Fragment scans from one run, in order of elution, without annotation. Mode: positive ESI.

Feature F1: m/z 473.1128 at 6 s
Vs (>50%): 116.053	172.116. M (4-15%): 307.679	307.710	76.921	76.925	407.004	76.916	444.428	386.216	76.904	93.930.

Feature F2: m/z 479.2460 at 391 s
Vs (>50%): 479.244. S (15-50%): 271.086	396.170	378.160	312.113. M (4-15%): 243.092	354.160	395.186	144.044	368.176	284.118	270.102	285.102	366.160	294.102	124.076	239.118	257.107. W (<4%): 394.178	353.154	225.139	197.071	240.126	251.118	311.133	438.197	313.096	326.165	295.084	96.081	310.096	142.065	130.065	209.107	324.112	169.076.

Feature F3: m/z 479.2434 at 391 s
Vs (>50%): 479.244. S (15-50%): 271.086. M (4-15%): 396.170	378.160	312.113	243.092	144.044	354.160	368.176	395.186	284.118	270.102	285.102	366.160	294.102	124.076. W (<4%): 394.179	257.107	353.154	251.118	311.132	225.139	239.118	313.096	438.198	326.165	197.071	240.126	310.096	335.105	96.081	278.128	209.108	295.083	250.134	336.113.

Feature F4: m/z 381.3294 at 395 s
Vs (>50%): 381.329. S (15-50%): 145.043	129.048. M (4-15%): 363.319. W (<4%): 365.300	131.027	347.289	76.910	147.022	128.080	287.079.

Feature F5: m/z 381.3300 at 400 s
Vs (>50%): 381.329. S (15-50%): 145.043. M (4-15%): 129.048	363.318. W (<4%): 365.298	131.027	347.287	147.022	113.017	340.360	203.862.

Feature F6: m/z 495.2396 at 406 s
Vs (>50%): 495.239	412.166. S (15-50%): 259.086	300.113	342.161	370.155	328.107	273.102	382.155	394.155. M (4-15%): 411.180	255.113	327.123	384.169	286.098	210.116	311.082	271.087	144.045	295.107	135.159	124.076	184.112	310.098	246.864	296.737.

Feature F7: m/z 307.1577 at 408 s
Vs (>50%): 229.001	307.158. S (15-50%): 214.986	213.006	257.033	247.012	255.053	239.059	197.012	232.997. M (4-15%): 225.043	198.992	241.038	267.089	230.981	275.043	283.086	248.992. W (<4%): 210.992	215.006	273.255	90.074.

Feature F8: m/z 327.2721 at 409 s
Vs (>50%): 95.016. S (15-50%): 327.272	77.006	118.032. M (4-15%): 309.262	81.071	109.102. W (<4%): 97.102	83.086	95.086	98.985	111.117	113.027	109.032	117.037	231.001.

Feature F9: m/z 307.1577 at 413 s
Vs (>50%): 229.001	307.158. S (15-50%): 214.986	213.007	257.033	255.053	247.012	239.058	197.011	232.996. M (4-15%): 241.038	225.042	198.991	230.980	283.085	267.089	252.018	275.043	248.991	238.003	196.976. W (<4%): 149.023	210.991	76.899	239.020	259.050.

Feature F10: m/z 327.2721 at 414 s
Vs (>50%): 95.016. S (15-50%): 327.273	77.006. M (4-15%): 118.032	95.086	309.262. W (<4%): 83.086	97.102	81.071	113.027	249.258.

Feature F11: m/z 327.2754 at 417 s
Vs (>50%): 95.016. S (15-50%): 77.006	327.275. M (4-15%): 118.032	97.102. W (<4%): 95.086	83.086	309.261	81.070	109.101	113.027	281.230	109.032.

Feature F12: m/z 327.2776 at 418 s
Vs (>50%): 95.016. S (15-50%): 77.006	327.276. M (4-15%): 118.032	97.101. W (<4%): 81.071	309.261	95.086	83.086	109.032	109.102.

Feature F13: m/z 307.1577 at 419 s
Vs (>50%): 229.002	307.158. S (15-50%): 214.986	257.033	213.007	255.054	239.059	247.012	225.043	197.012	232.997. M (4-15%): 241.038	230.981	198.991	283.085	267.090	275.043	248.991	252.017. W (<4%): 217.002	210.991	231.017	238.001	196.975	236.023.

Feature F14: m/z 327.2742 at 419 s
Vs (>50%): 95.016. S (15-50%): 77.006	327.273. M (4-15%): 118.032	309.260	97.102. W (<4%): 95.086	81.070	83.086	113.027	109.102.

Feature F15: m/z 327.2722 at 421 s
Vs (>50%): 95.016. S (15-50%): 327.273	77.006. M (4-15%): 118.032	97.102	309.261. W (<4%): 95.086	81.071	83.086	113.027	109.032	147.084.

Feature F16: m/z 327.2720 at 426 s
Vs (>50%): 95.016. S (15-50%): 327.273	77.006. M (4-15%): 118.032	309.261	95.086	117.037	81.071	307.671. W (<4%): 97.101	173.099	249.257	76.905	98.985	82.901	145.068	76.911	113.027	214.977.

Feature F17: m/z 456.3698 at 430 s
Vs (>50%): 171.014. S (15-50%): 197.066	433.352	153.004	155.019. M (4-15%): 179.056. W (<4%): 391.305	194.030	220.083	137.009	181.071	307.674	172.994.

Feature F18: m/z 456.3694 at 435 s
Vs (>50%): 171.014. S (15-50%): 197.066	433.353	153.003	155.019. M (4-15%): 179.055	391.305	194.030. W (<4%): 137.008	220.082	181.071	307.678.

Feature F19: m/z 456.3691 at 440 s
Vs (>50%): 171.014. S (15-50%): 197.066	433.353	153.003	155.019. M (4-15%): 179.055	194.030	137.008. W (<4%): 391.306	220.082	181.071	415.343.

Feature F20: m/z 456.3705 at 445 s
Vs (>50%): 171.014. S (15-50%): 197.066	433.353	153.003	155.019. M (4-15%): 179.055	391.305. W (<4%): 194.031	137.009	220.083	172.994	181.072.

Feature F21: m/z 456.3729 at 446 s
Vs (>50%): 171.014. S (15-50%): 197.066	433.353	153.003	155.019. M (4-15%): 179.055	194.030. W (<4%): 220.082	391.305	181.071	137.009	415.344.

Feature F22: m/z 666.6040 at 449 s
Vs (>50%): 171.014. S (15-50%): 155.019	391.306	153.003	643.588. M (4-15%): 194.030	407.301. W (<4%): 137.008	156.998	172.993.

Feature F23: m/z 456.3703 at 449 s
Vs (>50%): 171.014. S (15-50%): 197.066	433.353	153.003	155.019. M (4-15%): 179.055	391.305	194.030. W (<4%): 137.008	220.083	178.035	181.071.

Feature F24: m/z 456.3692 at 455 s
Vs (>50%): 171.014. S (15-50%): 197.066	433.353	153.003	155.019. M (4-15%): 179.056	194.029	391.308. W (<4%): 220.082	137.009	181.071	415.343.

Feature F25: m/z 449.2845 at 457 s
Vs (>50%): 381.298	90.977. M (4-15%): 307.753	307.721	76.936	76.939	307.781	199.799	177.983	247.214	328.392	325.836	76.931.

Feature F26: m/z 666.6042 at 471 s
Vs (>50%): 171.014. S (15-50%): 155.019	153.004	391.306	643.590. M (4-15%): 194.030. W (<4%): 137.009	307.725	407.301	307.758	156.998	307.682.

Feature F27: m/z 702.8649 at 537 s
Vs (>50%): 226.952. S (15-50%): 158.964	90.977	362.927. M (4-15%): 430.914	307.731. W (<4%): 307.762	294.940	307.688	76.928.

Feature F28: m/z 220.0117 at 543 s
Vs (>50%): 132.980	163.001	104.985	178.985	134.995	153.006. S (15-50%): 150.990	102.969	196.995	155.933	137.923. M (4-15%): 176.021	155.975	220.011	148.974	84.959	104.949	155.995	178.950	130.964	128.951	128.001	92.949. W (<4%): 174.006	118.965	114.969	146.961	122.995	113.964	116.972	90.969	93.956	169.977	173.944	137.964	171.990.

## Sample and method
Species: Pseudomonas sp.
Instrument: Q-Exactive
Study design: Non-targeted MS/MS screening of three Pseudomonas isolates from agricultural soils that produce surfactant molecules. Cultures of each strain were analysed, apparently at different conditions or extraction types, alongside blanks and a QC.
Sample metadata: strain: SBMP6
Title: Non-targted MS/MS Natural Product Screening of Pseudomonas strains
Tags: Natural Product Discovery, Pseudomonas, MS/MS
